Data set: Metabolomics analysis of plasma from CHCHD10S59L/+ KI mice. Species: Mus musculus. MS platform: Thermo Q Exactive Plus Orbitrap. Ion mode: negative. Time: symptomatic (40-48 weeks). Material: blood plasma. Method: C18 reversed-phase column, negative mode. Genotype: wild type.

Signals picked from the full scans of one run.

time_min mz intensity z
7.76 192.066 9.2e5 -
7.86 412.175 1.4e6 1
7.90 158.081 1.7e6 1
7.90 172.991 4.8e6 -
7.99 343.995 2.1e6 1
8.08 290.173 2.0e6 1
8.12 158.081 3.0e6 1
8.16 212.002 2.4e6 1
8.29 293.118 2.0e6 1
8.37 363.121 1.8e6 1
8.40 129.055 1.1e6 -
8.44 818.855 3.4e6 2
8.52 208.061 2.1e6 1
8.52 192.066 1.8e6 1
8.55 172.097 1.3e6 1
8.55 426.191 1.2e6 1
8.56 99.925 1.2e6 -
8.57 144.923 1.2e6 -
8.63 377.136 2.3e6 1
8.63 286.039 5.1e6 1
8.63 322.089 2.5e6 -
8.63 231.077 1.2e6 1
8.63 187.110 1.2e6 -
8.63 377.042 9.6e5 -
8.63 142.123 8.8e5 1
8.64 186.113 4.3e8 1
8.64 254.101 2.6e7 1
8.64 395.217 7.9e6 1
8.64 125.096 5.2e6 1
8.64 244.072 2.0e6 1
8.64 463.205 1.6e6 1
8.64 222.090 1.4e6 -
8.64 331.037 1.0e6 -
8.64 457.188 9.0e5 1
8.64 373.235 2.7e6 1
8.64 316.072 1.8e6 1
8.64 208.095 1.7e6 1
8.65 99.925 9.9e5 -
8.65 270.067 8.8e5 1
8.67 214.108 1.5e6 -
8.68 224.056 2.4e6 -
8.71 144.045 2.1e6 -
8.71 612.189 9.6e5 2
8.72 601.197 5.0e6 2
8.75 221.947 2.1e6 -
8.76 99.925 1.2e6 -
8.79 494.178 9.5e5 1
8.79 426.191 8.3e6 1
8.81 247.119 1.9e6 1
8.83 129.055 1.7e6 1
8.83 245.093 1.1e6 1
8.84 226.108 1.5e6 1
8.87 456.201 1.4e6 1
8.87 488.228 2.2e6 1
8.90 369.154 1.4e6 -
8.91 173.081 1.0e8 1
8.91 318.005 1.0e6 -
8.91 195.063 1.6e7 1
8.91 111.080 3.8e6 -
8.91 359.126 2.9e6 1
8.91 263.052 2.4e6 1
8.91 257.035 1.4e6 1
8.91 391.136 1.0e6 1
8.92 130.992 1.2e6 -
8.92 242.140 1.1e6 1
9.01 157.086 3.0e6 1
9.04 210.113 9.9e5 1
9.10 129.055 1.7e6 -
9.10 171.066 3.9e6 1
9.10 127.075 1.3e6 1
9.16 347.135 1.0e6 1
9.24 144.923 1.3e6 -
9.26 257.103 9.0e5 1
9.28 227.092 9.5e5 1
9.31 186.113 1.2e6 1
9.35 263.091 9.3e5 1
9.35 241.108 5.3e6 1
9.37 240.124 2.2e6 1
9.37 214.145 1.1e6 1
9.38 217.108 1.7e6 1
9.43 189.113 1.3e6 1
9.45 200.129 7.0e6 1
9.48 297.098 2.6e6 1
9.50 261.135 3.0e6 1
9.55 238.072 1.0e6 -
9.56 385.235 3.2e6 1
9.57 243.124 1.9e6 -
9.57 189.113 1.6e6 1
9.58 230.997 1.6e7 1
9.58 151.039 1.1e6 1
9.62 242.944 1.2e6 -
9.68 231.124 1.8e6 1
9.68 371.219 1.4e6 1
9.69 224.129 8.3e6 1
9.69 413.150 1.8e6 1
9.69 435.131 1.3e6 1
9.70 187.097 3.1e8 1
9.70 209.079 4.2e7 1
9.70 125.096 1.0e7 1
9.70 397.185 8.1e6 1
9.70 419.167 5.5e6 1
9.70 277.067 4.8e6 1
9.70 271.051 2.8e6 1
9.70 441.149 1.8e6 1
9.70 225.053 1.0e6 1
9.70 428.114 1.0e6 1
9.70 339.038 1.2e6 -
9.70 309.005 9.9e5 1
9.71 332.021 1.1e6 -
9.74 345.055 1.1e6 -
9.77 187.007 9.0e5 1
9.80 145.086 1.9e6 1
9.80 255.124 1.1e6 1
9.81 171.102 1.2e7 1
9.81 239.090 1.2e6 1
9.83 212.129 1.2e6 1
9.83 383.219 1.1e6 1
9.85 243.124 4.1e6 1
9.85 222.080 1.0e6 1
9.86 268.156 1.1e6 1
9.87 359.126 1.6e6 1
9.92 240.124 1.5e6 1
9.95 228.160 2.2e6 1
9.97 212.129 8.9e5 1
9.97 185.081 2.2e6 1
9.97 253.070 9.8e5 1
10.03 225.113 9.0e5 1
10.06 282.133 1.6e6 1
10.06 214.145 1.4e7 1
10.08 193.035 9.5e5 1
10.09 159.102 1.3e6 -
10.12 355.225 1.1e6 1
10.17 360.240 1.3e6 1
10.20 241.108 1.7e6 1
10.22 269.140 3.0e6 1
10.25 171.102 1.4e6 1
10.27 273.135 1.3e6 1
10.28 355.224 5.4e6 1
10.29 226.145 1.1e7 1
10.29 182.155 3.4e6 1
10.29 201.113 4.3e7 1
10.29 223.095 8.8e6 1
10.29 291.083 1.8e6 1
10.29 294.133 1.7e6 1
10.33 231.124 1.2e6 1
10.35 269.140 3.0e6 1
10.38 225.124 1.8e6 1
10.40 185.118 1.0e6 1
10.45 414.097 1.8e6 1
10.45 245.140 1.0e6 1
10.46 187.134 3.5e6 1
10.50 339.229 7.8e6 1
10.50 407.217 1.2e6 1
10.55 296.148 1.2e6 1
10.55 228.160 1.0e7 1
10.57 113.925 1.2e6 -
10.58 612.317 1.1e6 1
10.58 99.925 2.1e6 -
10.59 130.943 8.0e6 1
10.59 359.211 4.0e6 1
10.59 455.186 2.6e6 1
10.59 323.235 2.3e6 1
10.59 369.240 5.4e7 1
10.59 614.332 2.6e6 1
10.59 283.156 1.9e6 1
10.63 339.229 2.3e6 1
10.68 287.151 3.0e6 1
10.71 125.096 2.0e6 1
10.71 168.989 2.5e8 1
10.71 212.979 1.1e8 1
10.71 143.070 2.2e6 -
10.71 237.074 2.0e6 1
10.71 374.255 1.7e6 1
10.71 157.086 1.4e6 -
10.73 280.967 1.6e6 -
10.73 426.966 1.6e6 -
10.74 448.948 1.4e7 1
10.74 173.117 9.9e5 1
10.74 146.987 9.8e5 -
10.74 283.156 1.4e6 1
10.76 215.129 5.8e7 1
10.76 237.111 1.2e7 1
10.76 305.099 2.8e6 1
10.76 299.082 1.1e6 1
10.76 197.118 9.6e5 1
10.77 373.086 1.1e6 1
10.77 161.045 1.1e6 -
10.78 265.148 3.8e6 -
10.84 321.044 1.3e6 -
10.87 199.134 1.7e6 1
10.92 227.129 2.6e6 1
10.95 297.171 1.6e6 1
10.95 242.176 7.3e7 1
10.96 310.164 8.9e6 1
10.96 378.152 2.0e6 1
10.97 287.151 9.9e5 1
10.98 201.022 1.9e7 1
11.01 211.134 1.3e6 1
11.03 253.145 1.0e6 1
11.04 301.166 2.6e6 1
11.05 229.144 1.3e6 1
11.05 272.187 9.3e5 1
11.11 324.219 1.3e6 -
11.16 229.144 1.5e7 1
11.16 251.127 3.2e6 1
11.16 327.218 2.6e6 1
11.17 301.166 2.7e6 1
11.18 329.234 7.3e6 1
11.18 397.221 1.2e6 1
11.23 397.271 9.9e5 1
11.25 420.251 1.8e6 1
11.25 311.187 1.3e6 1
11.29 215.165 4.4e6 1
11.30 256.192 9.2e5 1
11.32 195.139 1.7e6 1
11.32 307.117 1.2e6 1
11.32 239.129 5.6e6 1
11.35 337.164 3.1e6 1
11.36 315.182 1.4e7 1
11.37 293.176 6.2e7 1
11.37 236.105 5.6e6 1
11.37 429.151 2.7e6 1
11.37 220.146 1.6e6 1
11.37 497.139 1.0e6 1
11.38 361.164 9.4e6 1
11.38 221.154 3.3e6 1
11.39 259.192 9.0e5 1
11.43 224.166 2.0e6 1
11.44 596.322 1.9e6 1
11.45 594.306 1.4e6 1
11.45 299.187 9.8e5 1
11.47 194.082 5.4e6 1
11.48 243.160 1.8e7 1
11.48 333.130 1.2e6 1
11.49 265.143 4.1e6 1
11.50 325.203 2.0e6 1
11.51 329.198 1.1e6 1
11.58 227.165 1.2e6 1
11.60 270.208 2.3e6 1
11.60 229.181 9.4e5 1
11.63 329.198 1.9e6 1
11.64 425.303 1.3e6 1
11.65 327.218 1.2e6 1
11.73 431.185 8.8e5 1
11.74 425.303 1.3e6 1
11.75 329.198 1.5e6 1
11.77 343.213 2.1e6 1
11.78 279.158 1.3e6 1
11.78 257.176 5.1e6 1
11.79 387.287 3.8e6 1
11.88 287.223 3.5e6 1
11.89 309.208 2.7e6 1
11.90 243.197 3.5e6 1
11.91 343.213 8.0e6 1
11.91 365.195 2.2e6 1
11.95 215.165 9.5e5 1
11.99 233.155 1.9e6 1
12.00 311.223 8.0e6 1
12.00 379.211 2.0e6 1
12.01 357.229 2.2e6 1
12.01 309.208 9.4e6 1
12.01 287.223 4.2e6 1
12.01 377.195 1.5e6 1
12.08 293.174 1.1e6 1
12.09 271.192 4.1e6 1
12.13 277.145 1.4e6 1
12.18 315.254 3.0e6 1
12.20 357.229 9.5e5 1
12.21 309.208 1.5e6 1
12.22 297.153 1.3e6 1
12.22 257.212 1.1e6 1
12.25 417.229 6.2e6 1
12.25 485.216 9.5e5 1
12.38 315.254 2.6e6 1
12.40 285.208 3.2e6 1
12.40 377.270 3.1e6 1
12.41 269.213 1.3e6 -
12.41 307.190 9.9e5 1
12.42 309.175 1.3e7 1
12.46 377.162 1.4e6 1
12.46 250.145 1.0e6 1
12.49 415.318 1.6e6 1
12.49 117.918 9.7e5 -
12.49 271.228 2.4e6 1
12.50 371.244 3.3e6 1
12.55 117.918 9.4e5 -
12.56 514.285 1.4e6 -
12.56 363.216 1.4e6 1
12.57 295.228 7.8e6 1
12.58 293.213 4.6e6 1
12.61 117.918 9.0e5 -
12.63 117.918 9.0e5 -
12.66 236.096 2.2e6 -
12.66 117.918 9.8e5 -
12.67 243.197 1.4e6 1
12.68 271.228 1.2e6 1
12.72 117.918 9.8e5 -
12.74 299.223 1.4e6 1
12.75 269.213 9.1e5 1
12.75 343.228 1.3e6 1
12.76 319.228 4.8e6 1
12.76 387.216 8.9e5 1
12.78 271.228 1.0e6 1
12.83 117.918 1.1e6 -
12.86 296.232 8.8e5 -
12.87 297.244 3.3e6 1
12.87 297.186 1.5e6 1
12.87 117.918 1.1e6 -
12.89 295.228 4.7e6 -
12.93 117.918 1.0e6 -
12.99 353.201 6.9e6 1
13.01 117.918 1.1e6 -
13.04 117.918 1.2e6 -
13.06 257.212 1.1e6 1
13.07 117.918 1.2e6 -
13.08 313.239 2.3e6 1
13.11 297.244 1.0e6 1
13.12 117.918 1.1e6 -
13.16 399.276 1.6e6 1
13.16 117.918 1.2e6 -
13.17 269.213 1.1e6 1
13.19 299.260 9.9e5 1
13.20 117.918 1.2e6 -
13.24 397.227 3.1e6 -
13.25 116.920 4.8e6 -
13.25 342.171 1.4e6 1
13.30 117.918 1.3e6 -
13.34 529.281 1.5e6 1
13.35 117.918 1.4e6 -
13.41 441.253 1.4e6 -
13.43 117.918 1.3e6 -
13.46 271.228 4.0e6 1
13.47 429.286 1.4e6 1
13.47 117.918 1.3e6 -
13.50 117.918 1.4e6 -
13.50 131.943 1.0e6 -
13.55 117.918 1.4e6 -
13.60 117.918 1.5e6 -
13.63 117.918 1.4e6 -
13.64 608.319 1.5e6 -
13.64 540.331 8.6e6 1
13.68 117.918 1.5e6 -
13.72 131.943 1.1e6 -
13.72 327.127 1.0e6 1
13.75 117.918 1.5e6 -
13.75 312.173 9.0e5 -
13.77 311.169 5.0e6 -
13.78 117.918 1.5e6 -
13.85 117.918 1.4e6 -
13.88 117.918 1.6e6 -
13.96 117.918 1.6e6 -
14.00 117.918 1.8e6 -
14.00 341.143 9.9e5 1
14.03 117.918 1.5e6 -
14.04 349.275 1.5e6 1
14.05 117.918 1.6e6 -
14.06 514.285 1.8e6 1
14.09 117.918 1.6e6 -
14.10 117.918 1.6e6 -
14.13 327.233 1.7e6 1
14.15 303.233 1.5e6 1
14.17 117.918 1.6e6 -
14.18 379.158 9.0e5 1
14.19 279.233 3.1e6 1
14.20 117.918 1.6e6 -
14.24 117.918 1.7e6 -
14.25 117.918 1.5e6 -
14.28 514.894 1.3e6 -
14.28 582.882 1.0e6 -
14.29 117.918 1.6e6 -
14.34 117.918 1.7e6 -
14.37 117.918 1.7e6 -
14.41 568.363 3.3e6 1
14.43 355.159 2.1e6 1
14.43 323.221 1.2e6 1
14.44 255.233 1.9e6 1
14.44 385.191 9.0e5 1
14.44 391.208 1.2e6 1
14.50 117.918 1.7e6 -
14.59 361.167 1.2e6 1
14.59 417.224 9.3e5 1
14.60 281.249 2.9e6 1
14.63 294.183 1.6e6 1
14.65 293.180 1.2e7 -
14.67 117.918 1.8e6 -
15.03 653.302 1.2e6 -
15.05 283.265 1.6e6 1
15.13 131.943 1.4e6 -
15.30 325.185 3.3e6 -
15.76 457.373 5.8e6 1
15.84 465.305 1.0e6 -
15.87 337.206 2.3e6 -
16.09 535.386 1.3e6 -
